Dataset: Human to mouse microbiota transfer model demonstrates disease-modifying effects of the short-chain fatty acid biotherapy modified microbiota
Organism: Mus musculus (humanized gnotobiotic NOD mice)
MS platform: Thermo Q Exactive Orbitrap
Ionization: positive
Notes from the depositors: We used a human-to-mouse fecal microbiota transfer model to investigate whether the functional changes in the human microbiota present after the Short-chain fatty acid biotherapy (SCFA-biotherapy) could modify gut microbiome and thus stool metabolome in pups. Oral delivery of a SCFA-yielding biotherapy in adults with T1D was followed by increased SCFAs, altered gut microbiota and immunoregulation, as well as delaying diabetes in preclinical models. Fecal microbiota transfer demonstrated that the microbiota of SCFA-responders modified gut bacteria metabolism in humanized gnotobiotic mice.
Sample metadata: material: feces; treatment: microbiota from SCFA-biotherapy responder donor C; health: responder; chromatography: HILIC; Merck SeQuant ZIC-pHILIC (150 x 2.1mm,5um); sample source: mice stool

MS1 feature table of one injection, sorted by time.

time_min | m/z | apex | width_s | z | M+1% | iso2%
8.08 | 318.1551 | 1.2e6 | 6 | - | - | -
8.08 | 410.1935 | 1.2e6 | 49 | - | - | -
8.08 | 287.1027 | 1.1e6 | 9 | - | - | -
8.08 | 383.1239 | 1.1e6 | 9 | - | - | -
8.08 | 266.1244 | 9.6e5 | 51 | - | - | -
8.09 | 169.0765 | 2.0e6 | 12 | - | - | -
8.09 | 466.1929 | 1.0e6 | 25 | - | - | -
8.09 | 302.1728 | 1.0e6 | 13 | - | - | -
8.09 | 415.2194 | 9.7e5 | 22 | - | - | -
8.11 | 440.1430 | 2.9e6 | 12 | - | - | -
8.11 | 315.1549 | 2.2e6 | 40 | - | - | -
8.11 | 192.0369 | 2.0e6 | 7 | - | - | -
8.11 | 192.0806 | 1.9e6 | 9 | - | - | -
8.11 | 132.0445 | 1.7e6 | 13 | - | - | -
8.11 | 164.1075 | 1.6e6 | 16 | - | - | -
8.11 | 190.1272 | 1.5e6 | 46 | - | - | -
8.12 | 366.1786 | 2.9e6 | 25 | 1 | 29 | -
8.12 | 192.0479 | 2.5e6 | 15 | - | - | -
8.12 | 290.1717 | 2.2e6 | 33 | - | - | -
8.12 | 304.1655 | 2.0e6 | 20 | - | - | -
8.14 | 377.1710 | 4.1e6 | 15 | - | - | -
8.14 | 118.0653 | 1.8e6 | 16 | - | - | -
8.14 | 125.0712 | 1.4e6 | 14 | - | - | -
8.14 | 355.1508 | 1.3e6 | 30 | - | - | -
8.14 | 274.0926 | 1.2e6 | 30 | - | - | -
8.14 | 365.1418 | 1.1e6 | 7 | - | - | -
8.14 | 400.1852 | 1.0e6 | 25 | - | - | -
8.15 | 221.0953 | 2.8e6 | 32 | - | - | -
8.15 | 320.1823 | 1.8e6 | 22 | - | - | -
8.15 | 264.0866 | 1.3e6 | 66 | - | - | -
8.15 | 360.1920 | 1.2e6 | 20 | - | - | -
8.17 | 209.0927 | 1.6e6 | 40 | - | - | -
8.17 | 578.3308 | 1.5e6 | 47 | - | - | -
8.17 | 236.1285 | 1.1e6 | 59 | - | - | -
8.17 | 361.2853 | 1.1e6 | 42 | - | - | -
8.17 | 285.1239 | 1.0e6 | 15 | - | - | -
8.17 | 196.0611 | 1.0e6 | 45 | - | - | -
8.18 | 168.0660 | 3.9e6 | 18 | - | - | -
8.18 | 228.1348 | 3.2e6 | 16 | - | - | -
8.18 | 228.0982 | 2.5e6 | 15 | - | - | -
8.18 | 257.1018 | 1.7e6 | 12 | - | - | -
8.18 | 461.2290 | 1.6e6 | 18 | - | - | -
8.18 | 187.0720 | 1.5e6 | 14 | - | - | -
8.18 | 150.0553 | 1.5e6 | 16 | - | - | -
8.18 | 194.0455 | 1.3e6 | 13 | - | - | -
8.18 | 518.2611 | 1.2e6 | 35 | - | - | -
8.18 | 167.0819 | 1.1e6 | 32 | - | - | -
8.18 | 859.9142 | 1.1e6 | 17 | - | - | -
8.18 | 423.1766 | 9.6e5 | 14 | - | - | -
8.20 | 377.1457 | 5.1e6 | 18 | 1 | 15 | -
8.20 | 241.1183 | 4.5e6 | 37 | - | - | -
8.20 | 232.1548 | 4.4e6 | 15 | - | - | -
8.20 | 313.1188 | 3.8e6 | 14 | - | - | -
8.20 | 378.1730 | 1.5e6 | 15 | - | - | -
8.20 | 342.1185 | 1.4e6 | 65 | - | - | -
8.20 | 141.0661 | 1.3e6 | 26 | - | - | -
8.20 | 334.1293 | 1.2e6 | 25 | - | - | -
8.20 | 247.1094 | 1.1e6 | 52 | - | - | -
8.20 | 637.3863 | 9.9e5 | 15 | - | - | -
8.21 | 346.1776 | 1.6e6 | 23 | - | - | -
8.21 | 383.1819 | 1.1e6 | 23 | - | - | -
8.21 | 183.0770 | 1.0e6 | 45 | - | - | -
8.23 | 234.1341 | 4.0e6 | 22 | - | - | -
8.23 | 259.0747 | 2.8e6 | 19 | - | - | -
8.23 | 286.1766 | 1.5e6 | 42 | - | - | -
8.23 | 453.1990 | 1.1e6 | 16 | - | - | -
8.23 | 335.1231 | 1.1e6 | 15 | - | - | -
8.23 | 231.0869 | 1.0e6 | 21 | - | - | -
8.24 | 408.2134 | 1.7e6 | 28 | - | - | -
8.24 | 264.1455 | 1.4e6 | 16 | - | - | -
8.24 | 286.3110 | 1.1e6 | 55 | - | - | -
8.24 | 699.3566 | 1.1e6 | 8 | 2 | 57 | -
8.26 | 260.0783 | 1.9e6 | 18 | - | - | -
8.26 | 155.0797 | 1.1e6 | 11 | - | - | -
8.26 | 373.2336 | 1.1e6 | 51 | - | - | -
8.27 | 115.0868 | 4.5e6 | 12 | - | - | -
8.27 | 322.1767 | 1.8e6 | 20 | - | - | -
8.27 | 222.0985 | 1.3e6 | 49 | - | - | -
8.27 | 246.1130 | 1.2e6 | 15 | - | - | -
8.27 | 189.0763 | 1.0e6 | 43 | - | - | -
8.27 | 473.2404 | 9.9e5 | 16 | - | - | -
8.27 | 220.0973 | 9.8e5 | 12 | - | - | -
8.29 | 263.1394 | 1.6e6 | 25 | - | - | -
8.29 | 258.0800 | 1.4e6 | 26 | - | - | -
8.29 | 368.1824 | 1.0e6 | 5 | - | - | -
8.29 | 353.2025 | 9.6e5 | 15 | - | - | -
8.30 | 252.1095 | 4.4e6 | 14 | - | - | -
8.30 | 224.1398 | 3.7e6 | 25 | - | - | -
8.30 | 217.1186 | 2.6e6 | 22 | - | - | -
8.30 | 287.0701 | 2.6e6 | 16 | - | - | -
8.30 | 133.0321 | 2.2e6 | 14 | - | - | -
8.30 | 254.1142 | 1.9e6 | 17 | - | - | -
8.30 | 301.1764 | 1.1e6 | 47 | - | - | -
8.30 | 298.1468 | 1.1e6 | 15 | - | - | -
8.32 | 261.1644 | 1.1e6 | 57 | - | - | -
8.32 | 397.1721 | 1.1e6 | 21 | - | - | -
8.33 | 290.1374 | 2.2e6 | 56 | - | - | -
8.33 | 182.1181 | 2.0e6 | 16 | - | - | -
8.33 | 276.1448 | 1.6e6 | 38 | - | - | -
8.33 | 354.2149 | 1.3e6 | 15 | - | - | -
